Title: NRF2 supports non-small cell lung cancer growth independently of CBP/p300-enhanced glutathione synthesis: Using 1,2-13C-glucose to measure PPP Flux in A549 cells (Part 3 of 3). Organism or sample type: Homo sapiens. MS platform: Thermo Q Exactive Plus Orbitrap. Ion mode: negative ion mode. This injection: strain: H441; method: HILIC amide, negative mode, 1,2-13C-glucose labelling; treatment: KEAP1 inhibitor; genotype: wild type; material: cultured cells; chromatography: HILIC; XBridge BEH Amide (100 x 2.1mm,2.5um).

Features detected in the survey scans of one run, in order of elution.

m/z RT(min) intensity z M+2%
88.039 9.31 1.4e6 - -
82.953 9.31 4.1e6 - -
84.950 9.32 1.5e6 - -
114.055 9.32 1.0e6 - -
134.017 9.32 4.1e5 - -
88.039 9.33 1.3e6 - -
82.953 9.34 4.0e6 - -
119.034 9.35 4.5e5 - -
82.953 9.36 4.1e6 - -
111.019 9.36 1.0e6 - -
82.953 9.37 3.8e6 - -
119.034 9.37 4.1e5 - -
88.039 9.38 1.4e6 - -
82.953 9.38 4.0e6 - -
96.968 9.39 1.7e6 - -
84.950 9.39 1.4e6 - -
82.953 9.40 4.2e6 - -
116.927 9.40 2.0e6 - -
91.030 9.40 9.3e5 - -
119.034 9.40 4.5e5 - -
96.968 9.41 1.6e6 - -
88.039 9.41 1.4e6 - -
114.055 9.41 1.0e6 - -
96.968 9.43 1.8e6 - -
127.000 9.44 1.1e6 - -
88.039 9.45 1.3e6 - -
127.000 9.45 1.1e6 - -
82.953 9.47 4.1e6 - -
96.968 9.47 1.7e6 - -
114.055 9.47 9.9e5 - -
125.023 9.47 3.5e5 - -
119.034 9.47 4.6e5 - -
88.039 9.48 1.3e6 - -
82.953 9.49 4.2e6 - -
89.023 9.49 1.9e6 - -
96.968 9.49 1.7e6 - -
84.950 9.50 1.4e6 - -
123.901 9.50 4.1e5 - -
119.034 9.52 4.4e5 - -
127.000 9.52 1.1e6 - -
